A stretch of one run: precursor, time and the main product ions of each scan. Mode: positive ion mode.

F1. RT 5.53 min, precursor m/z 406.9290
peak_mz intensity
193.041 100
293.044 24
297.064 29
299.032 28
307.020 32
311.073 26
325.087 63
335.043 26
343.054 40
389.031 53

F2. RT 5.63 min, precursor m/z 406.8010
peak_mz intensity
193.049 100
207.092 46
265.001 31
325.093 31
335.050 32
343.024 27
371.096 28
387.068 99
388.098 34
389.069 87

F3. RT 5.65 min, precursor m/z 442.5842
peak_mz intensity
361.140 4
405.196 14
406.258 21
407.221 9
408.195 10
411.127 11
423.230 100
424.217 76
425.239 31
426.203 15

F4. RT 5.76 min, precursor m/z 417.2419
peak_mz intensity
223.044 17
357.065 14
361.150 14
379.185 34
380.174 42
381.178 19
397.168 90
398.180 100
399.111 56
400.124 16

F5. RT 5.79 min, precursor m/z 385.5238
peak_mz intensity
193.021 44
279.073 15
323.039 23
338.045 26
340.955 16
357.124 67
366.184 80
367.167 100
368.074 31
369.120 23

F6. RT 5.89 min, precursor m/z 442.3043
peak_mz intensity
250.109 26
318.167 15
342.192 31
360.197 64
361.215 17
368.201 17
406.267 20
423.216 23
424.238 100
425.209 24

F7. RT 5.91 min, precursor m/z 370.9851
peak_mz intensity
177.064 98
253.099 35
281.076 47
307.035 39
309.076 100
325.023 34
327.079 48
335.047 30
351.068 36
353.092 62

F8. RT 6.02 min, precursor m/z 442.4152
peak_mz intensity
206.107 11
342.177 21
360.192 18
382.182 10
405.180 20
406.185 22
407.083 13
423.195 100
424.187 84
425.240 47

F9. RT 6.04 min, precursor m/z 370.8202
peak_mz intensity
177.040 54
265.060 43
279.081 76
281.027 44
307.026 97
323.047 57
325.082 44
327.060 73
351.105 100
353.073 98

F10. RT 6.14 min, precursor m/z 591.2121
peak_mz intensity
396.139 15
397.062 100
398.123 35
399.156 23
463.047 7
545.066 12
547.081 18
560.119 12
571.980 9
573.173 24

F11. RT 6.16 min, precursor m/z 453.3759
peak_mz intensity
311.045 26
312.025 7
351.082 6
381.130 9
417.212 11
425.168 8
434.202 14
435.144 100
436.155 31
437.126 17

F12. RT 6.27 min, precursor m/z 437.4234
peak_mz intensity
361.164 3
365.139 20
379.174 4
401.203 8
402.242 4
417.198 7
418.134 8
419.179 100
420.175 27
421.177 11

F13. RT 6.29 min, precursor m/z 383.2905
peak_mz intensity
279.154 9
289.093 11
305.148 17
321.166 10
337.239 9
347.189 37
363.181 19
364.220 21
365.162 100
366.205 17

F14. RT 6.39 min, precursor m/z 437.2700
peak_mz intensity
363.165 13
365.079 14
377.149 18
403.202 16
409.189 21
417.156 13
418.203 15
419.179 66
420.212 32
421.172 100

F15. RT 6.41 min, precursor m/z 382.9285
peak_mz intensity
253.129 23
271.142 22
281.110 14
299.107 64
300.158 13
335.200 14
345.204 27
363.159 100
364.171 26
365.178 13

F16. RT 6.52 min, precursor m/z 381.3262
peak_mz intensity
253.107 20
271.180 12
281.114 23
299.124 24
335.193 16
345.191 24
361.193 9
362.218 10
363.202 100
364.182 20

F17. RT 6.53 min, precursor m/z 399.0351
peak_mz intensity
299.139 7
321.202 3
335.179 3
345.115 4
353.226 3
363.204 18
364.234 6
379.118 12
381.214 100
382.176 18

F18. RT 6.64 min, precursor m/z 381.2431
peak_mz intensity
305.163 7
323.141 7
333.187 8
335.194 6
343.132 12
345.178 18
361.194 100
362.194 27
363.197 36
364.215 9

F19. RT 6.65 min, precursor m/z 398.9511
peak_mz intensity
299.149 12
307.153 10
319.179 10
325.175 32
361.190 33
362.154 16
363.203 15
379.199 100
380.174 49
381.169 38

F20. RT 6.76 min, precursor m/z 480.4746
peak_mz intensity
408.165 34
409.190 11
422.137 7
435.149 4
446.205 4
461.206 7
462.216 100
463.257 29
464.251 13

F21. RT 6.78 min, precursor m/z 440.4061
peak_mz intensity
367.196 4
382.224 22
403.234 6
404.214 15
405.235 5
412.225 13
421.199 32
422.210 100
423.215 32
424.263 12

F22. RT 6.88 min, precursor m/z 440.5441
peak_mz intensity
382.205 23
383.179 6
403.203 10
404.177 15
405.162 10
406.226 20
421.213 24
422.219 100
423.225 41
424.271 30

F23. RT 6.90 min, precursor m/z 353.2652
peak_mz intensity
177.057 12
195.014 12
199.091 11
235.082 34
259.135 12
293.043 11
333.157 100
334.065 23
335.221 83
336.223 21

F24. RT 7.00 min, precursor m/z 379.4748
peak_mz intensity
273.199 7
307.130 11
319.108 18
333.189 18
337.093 10
343.137 22
351.216 11
360.160 13
361.169 100
362.179 18

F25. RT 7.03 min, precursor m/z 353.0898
peak_mz intensity
159.047 15
215.053 13
279.076 24
281.084 19
291.200 17
315.172 13
333.146 100
334.184 35
335.097 24
335.308 15

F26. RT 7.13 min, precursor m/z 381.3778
peak_mz intensity
239.137 30
253.125 78
271.142 29
281.138 71
299.169 69
307.163 26
321.197 34
335.119 31
345.249 52
363.193 100

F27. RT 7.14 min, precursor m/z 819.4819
peak_mz intensity
403.183 5
419.205 13
421.206 100
422.252 13

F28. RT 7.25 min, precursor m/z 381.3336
peak_mz intensity
253.164 14
281.140 14
293.178 12
299.194 13
343.175 18
345.178 21
361.190 100
362.176 70
363.175 47
364.183 21

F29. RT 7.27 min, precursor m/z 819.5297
peak_mz intensity
405.178 24
417.227 14
419.194 48
420.146 14
421.194 100
422.186 21
423.209 28
435.109 13
623.110 22
799.284 20

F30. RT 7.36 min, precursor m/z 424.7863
peak_mz intensity
206.138 8
335.108 5
350.210 15
366.208 6
368.169 7
390.227 14
405.231 20
406.237 49
407.238 17
408.188 100

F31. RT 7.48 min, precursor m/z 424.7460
peak_mz intensity
206.089 13
342.211 78
343.165 25
350.162 12
366.158 14
368.150 16
405.222 20
406.198 100
407.256 33
408.234 26

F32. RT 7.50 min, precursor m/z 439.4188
peak_mz intensity
351.164 10
382.227 9
402.215 11
403.207 10
404.190 11
411.191 11
420.189 45
421.203 100
422.209 63
423.261 16

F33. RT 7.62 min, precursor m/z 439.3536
peak_mz intensity
365.172 18
366.131 28
379.198 17
396.189 25
403.240 17
404.258 13
420.192 65
421.220 68
422.189 100
423.279 12

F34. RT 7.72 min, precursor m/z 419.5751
peak_mz intensity
317.109 7
318.095 7
319.160 7
347.115 100
348.130 23
383.213 18
384.156 6
401.162 16
402.152 5
403.174 8

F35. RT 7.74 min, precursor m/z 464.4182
peak_mz intensity
403.191 3
435.194 3
445.256 5
446.212 100
447.201 39
448.211 14

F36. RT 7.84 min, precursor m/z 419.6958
peak_mz intensity
319.217 5
347.118 100
348.134 20
349.096 19
375.268 5
391.158 10
393.124 6
401.153 15
402.190 6
403.173 38

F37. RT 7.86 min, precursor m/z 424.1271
peak_mz intensity
335.217 17
342.190 12
345.161 20
363.197 47
364.229 23
368.227 12
404.222 52
405.254 33
406.273 100
407.258 38

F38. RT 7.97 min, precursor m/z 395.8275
peak_mz intensity
305.095 11
323.120 10
331.177 15
335.171 8
349.208 26
359.107 21
367.104 8
377.150 100
378.174 29
379.168 9

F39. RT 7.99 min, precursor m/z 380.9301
peak_mz intensity
209.117 11
291.129 12
321.164 14
333.195 25
335.251 15
343.199 24
345.213 17
361.172 100
362.156 36
363.169 85

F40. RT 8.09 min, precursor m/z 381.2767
peak_mz intensity
279.150 7
303.172 9
307.154 9
317.203 8
321.200 7
345.207 25
346.198 8
361.208 9
363.193 100
364.161 19

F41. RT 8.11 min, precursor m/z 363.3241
peak_mz intensity
261.145 19
275.145 16
289.109 18
303.146 19
317.113 28
327.211 20
335.204 29
336.208 16
345.164 100
346.192 34

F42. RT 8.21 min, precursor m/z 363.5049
peak_mz intensity
185.059 12
197.062 7
235.111 8
239.166 9
275.139 7
289.084 7
303.189 10
327.168 15
345.165 100
346.230 25

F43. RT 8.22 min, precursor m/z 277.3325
peak_mz intensity
149.154 32
171.038 21
175.130 39
185.112 21
207.101 66
217.170 91
221.132 32
231.212 25
241.151 81
259.160 100

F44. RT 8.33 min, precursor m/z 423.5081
peak_mz intensity
213.201 7
298.130 7
324.358 9
342.161 12
352.199 9
363.186 9
364.256 8
405.177 11
406.216 100
407.221 26

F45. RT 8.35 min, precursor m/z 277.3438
peak_mz intensity
121.092 40
135.114 34
149.060 47
163.151 29
175.128 35
217.129 27
221.137 34
241.187 49
257.087 33
259.164 100

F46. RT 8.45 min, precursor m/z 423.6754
peak_mz intensity
300.101 10
342.123 12
350.144 10
364.138 23
366.140 12
393.227 14
404.160 58
405.196 55
406.237 100
407.247 48

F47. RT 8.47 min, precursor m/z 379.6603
peak_mz intensity
211.092 8
291.155 9
293.076 10
319.146 10
333.237 33
337.145 9
343.093 14
361.159 100
362.142 20
363.191 14

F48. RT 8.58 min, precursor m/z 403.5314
peak_mz intensity
343.218 5
345.106 4
349.220 11
367.164 16
368.199 5
369.165 3
384.185 6
385.177 100
386.185 17
387.184 29

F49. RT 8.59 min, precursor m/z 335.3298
peak_mz intensity
207.020 93
209.043 13
213.200 15
263.168 23
273.172 41
293.210 19
305.153 17
316.130 14
317.184 100
318.235 22

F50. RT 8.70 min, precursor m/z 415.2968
peak_mz intensity
117.081 9
119.109 100
120.147 11
127.051 6
133.057 21
246.975 10
259.069 6
277.049 15
295.044 36
397.140 35

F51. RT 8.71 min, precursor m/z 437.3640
peak_mz intensity
303.053 100
304.085 9
323.111 9
377.117 13
403.211 25
407.134 30
418.136 15
419.258 42
420.207 30
421.244 12

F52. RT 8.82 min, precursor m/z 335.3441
peak_mz intensity
197.085 22
220.272 17
221.148 58
235.079 100
251.030 23
277.200 46
287.259 23
294.144 78
317.180 85
318.137 45

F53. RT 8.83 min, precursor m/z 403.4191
peak_mz intensity
315.087 8
316.121 34
329.118 16
356.202 8
357.137 18
367.188 13
375.268 28
376.174 8
385.177 100
386.152 28

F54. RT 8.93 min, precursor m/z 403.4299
peak_mz intensity
315.068 13
316.132 10
329.122 19
330.149 17
345.160 31
346.171 9
375.244 26
385.192 100
386.164 18
387.109 11

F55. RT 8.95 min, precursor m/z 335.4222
peak_mz intensity
221.099 50
235.108 80
236.026 24
251.013 42
277.101 29
279.051 27
293.180 24
315.994 23
317.203 100
318.243 26

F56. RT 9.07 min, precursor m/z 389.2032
peak_mz intensity
317.107 65
318.103 81
329.084 40
330.104 32
352.290 28
361.187 83
369.235 100
370.185 35
371.301 37
372.277 26

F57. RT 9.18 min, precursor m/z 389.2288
peak_mz intensity
257.073 8
273.094 7
295.104 13
351.238 25
352.182 8
353.251 9
369.207 100
370.241 33
371.218 19
372.256 8

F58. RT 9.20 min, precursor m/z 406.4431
peak_mz intensity
317.169 12
332.064 16
350.168 100
351.172 18
365.107 26
386.175 11
387.199 46
388.192 34
389.217 88
390.192 14

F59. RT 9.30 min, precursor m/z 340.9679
peak_mz intensity
155.126 100
155.922 3
156.136 8
186.197 76
187.214 9
200.167 32
321.150 11
322.147 4
323.249 3

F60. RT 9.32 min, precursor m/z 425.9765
peak_mz intensity
340.181 28
344.211 8
352.186 46
353.190 18
366.246 8
380.189 8
406.186 19
407.249 27
408.224 100
409.256 29

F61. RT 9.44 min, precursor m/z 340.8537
peak_mz intensity
109.115 3
137.159 6
155.107 67
156.140 8
184.139 4
186.223 100
200.196 10
203.147 3
321.130 14
323.085 3

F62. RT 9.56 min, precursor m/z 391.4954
peak_mz intensity
265.030 21
270.077 27
275.000 23
279.055 20
317.136 20
321.170 22
346.050 22
372.285 42
373.269 100
374.241 65

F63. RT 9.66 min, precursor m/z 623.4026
peak_mz intensity
369.078 37
423.146 100
424.146 20
441.234 17
477.221 41
495.214 58
551.122 100
552.132 25
569.202 68
570.175 19

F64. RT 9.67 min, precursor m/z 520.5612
peak_mz intensity
184.053 100
185.102 4
293.123 3
377.415 4
421.956 4
501.274 6
502.279 86
503.267 29
503.727 4
504.379 6

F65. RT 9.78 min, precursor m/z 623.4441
peak_mz intensity
369.082 43
423.190 100
477.268 54
495.183 55
551.139 79
569.156 55
576.116 19
604.265 47
605.309 25
606.244 34

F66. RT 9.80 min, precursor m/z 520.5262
peak_mz intensity
184.057 27
236.065 4
502.326 100
503.300 32
504.228 4

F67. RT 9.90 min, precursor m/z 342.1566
peak_mz intensity
155.152 86
156.111 14
186.218 100
187.183 7
322.163 4
323.200 10
324.253 6

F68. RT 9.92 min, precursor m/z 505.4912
peak_mz intensity
250.047 7
299.134 57
300.128 7
348.097 10
349.125 100
350.129 19
469.133 7
486.195 11
487.215 15
488.238 18

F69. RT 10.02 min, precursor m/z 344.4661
peak_mz intensity
102.124 40
120.110 100
163.126 6
175.107 3
244.912 5
282.257 5
283.191 6
300.319 62
301.312 22

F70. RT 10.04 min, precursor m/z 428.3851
peak_mz intensity
300.125 17
318.199 17
332.129 18
344.253 19
354.189 24
367.203 32
372.242 17
409.187 32
410.282 100
411.199 20

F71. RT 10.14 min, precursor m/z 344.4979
peak_mz intensity
102.094 45
120.121 83
163.051 100
186.181 64
240.153 29
300.279 68
307.126 28
325.179 87
326.203 26
327.175 26

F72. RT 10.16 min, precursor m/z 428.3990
peak_mz intensity
300.130 18
367.241 27
369.180 18
390.245 27
391.204 18
408.257 87
409.234 100
410.263 91
411.211 52
412.258 66

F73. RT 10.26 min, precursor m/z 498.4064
peak_mz intensity
236.086 4
371.204 3
479.300 18
480.284 100
481.314 37

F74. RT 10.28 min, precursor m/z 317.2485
peak_mz intensity
188.991 66
251.116 49
261.059 46
268.097 63
269.281 51
297.263 82
298.045 87
298.237 88
299.136 100
300.210 46

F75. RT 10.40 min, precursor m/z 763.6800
peak_mz intensity
470.271 63
483.296 35
484.231 44
701.353 39
719.284 57
743.418 83
744.132 35
744.423 67
745.381 100
746.348 54

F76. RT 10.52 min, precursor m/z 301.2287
peak_mz intensity
123.084 20
170.952 66
174.053 16
185.209 16
186.147 19
231.241 15
245.084 45
281.117 35
282.111 100
283.959 15

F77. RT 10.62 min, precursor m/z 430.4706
peak_mz intensity
206.097 13
300.178 24
302.090 5
310.240 9
318.173 12
332.211 6
356.226 10
402.310 7
412.305 100
413.292 25

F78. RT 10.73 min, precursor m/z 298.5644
peak_mz intensity
180.022 10
215.022 14
268.207 19
270.190 92
279.234 100
280.301 9
281.052 8

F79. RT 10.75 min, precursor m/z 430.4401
peak_mz intensity
206.069 15
207.104 9
290.120 9
309.284 11
310.303 25
318.123 14
411.254 43
412.279 100
413.205 19
413.393 9

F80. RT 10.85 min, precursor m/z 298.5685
peak_mz intensity
161.116 5
183.123 100
184.085 9
185.062 7
242.941 5
261.239 9
271.171 7
278.806 5
279.137 87
280.337 14

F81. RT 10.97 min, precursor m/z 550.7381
peak_mz intensity
236.073 100
237.070 6
238.035 15
294.111 49
295.058 6
465.220 5

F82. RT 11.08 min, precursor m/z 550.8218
peak_mz intensity
236.090 100
273.119 25
294.083 57
299.116 28
343.085 31
393.140 26
425.189 22
531.319 24
532.165 19
533.279 20

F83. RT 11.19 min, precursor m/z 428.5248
peak_mz intensity
178.056 14
282.311 8
309.323 19
311.262 22
324.336 100
325.292 33
409.269 60
410.253 49
411.259 29
412.227 19

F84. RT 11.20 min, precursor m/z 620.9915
peak_mz intensity
307.085 4
499.319 100
500.348 43
501.325 15
539.305 11
540.266 6
574.970 10
585.296 10
601.289 5
619.262 45

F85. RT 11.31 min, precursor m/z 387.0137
peak_mz intensity
187.072 7
201.096 12
241.107 8
267.111 7
318.101 29
323.271 7
333.246 13
351.214 30
369.255 100
370.234 14

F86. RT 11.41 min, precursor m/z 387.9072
peak_mz intensity
183.059 6
251.075 7
265.117 18
267.090 10
280.092 100
318.111 10
351.261 9
368.209 21
369.252 53
370.247 12

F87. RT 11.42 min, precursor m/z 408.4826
peak_mz intensity
215.165 33
319.226 65
321.219 58
326.168 99
347.196 49
352.197 100
353.198 30
366.220 70
390.219 81
391.162 31

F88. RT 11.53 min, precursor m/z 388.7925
peak_mz intensity
250.935 14
265.131 32
266.080 13
280.073 95
281.132 14
318.156 20
351.272 22
369.289 100
370.244 48
371.249 15

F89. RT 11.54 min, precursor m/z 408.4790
peak_mz intensity
202.197 37
265.180 51
319.237 31
321.136 36
326.201 91
347.182 34
352.174 93
389.208 51
390.241 46
391.209 100

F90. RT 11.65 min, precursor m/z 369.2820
peak_mz intensity
215.148 12
239.112 18
241.150 13
243.129 13
267.138 20
277.153 15
295.175 13
333.256 26
351.242 100
352.250 22

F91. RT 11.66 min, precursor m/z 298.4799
peak_mz intensity
117.115 30
141.018 47
179.053 29
199.928 87
211.178 58
237.178 26
241.928 40
252.052 35
269.124 91
279.135 100

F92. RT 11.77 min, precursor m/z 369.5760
peak_mz intensity
215.130 14
241.123 12
267.113 19
277.191 12
295.208 22
323.234 21
333.220 46
350.228 15
351.210 100
352.218 13

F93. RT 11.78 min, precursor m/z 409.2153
peak_mz intensity
239.119 17
267.139 29
283.094 17
321.173 22
328.258 25
352.198 17
381.263 28
389.210 31
390.286 17
391.232 100

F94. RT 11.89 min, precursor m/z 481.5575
peak_mz intensity
283.136 12
355.196 100
356.227 24
437.178 4
462.217 5
463.273 14
463.468 4
464.325 8
465.293 23

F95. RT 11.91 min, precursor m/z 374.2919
peak_mz intensity
157.109 22
249.139 100
251.066 34
327.133 26
337.227 25
346.334 25
354.320 68
355.172 76
356.204 23
357.232 28

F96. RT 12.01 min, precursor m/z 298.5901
peak_mz intensity
149.178 31
159.098 29
186.183 24
199.053 21
224.778 20
243.079 22
253.098 45
261.084 18
279.158 100
280.132 18

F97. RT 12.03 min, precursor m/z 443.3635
peak_mz intensity
281.142 20
319.084 15
381.363 15
407.258 44
410.257 34
423.285 76
424.264 37
425.279 100
426.254 81
439.709 14

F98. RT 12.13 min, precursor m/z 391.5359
peak_mz intensity
188.053 33
211.238 18
246.928 41
250.178 18
301.303 27
328.209 27
333.023 15
336.234 100
354.428 33
356.303 31

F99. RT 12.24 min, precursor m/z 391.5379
peak_mz intensity
195.112 69
249.105 31
263.083 29
265.060 63
279.138 36
336.210 56
373.277 100
374.353 31
375.258 74
376.242 37

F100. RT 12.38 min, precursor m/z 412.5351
peak_mz intensity
206.074 100
211.138 27
213.095 38
300.149 25
323.213 43
325.231 36
384.250 26
393.261 46
394.267 49
395.237 47

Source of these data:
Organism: Fungi
MS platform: amaZon X
Preparation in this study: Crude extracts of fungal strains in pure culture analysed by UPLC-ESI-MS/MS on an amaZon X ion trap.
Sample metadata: material: crude extract of pure fungal culture; setting: root endosphere isolate; method: UPLC-ESI-MS/MS, amaZon X
Project: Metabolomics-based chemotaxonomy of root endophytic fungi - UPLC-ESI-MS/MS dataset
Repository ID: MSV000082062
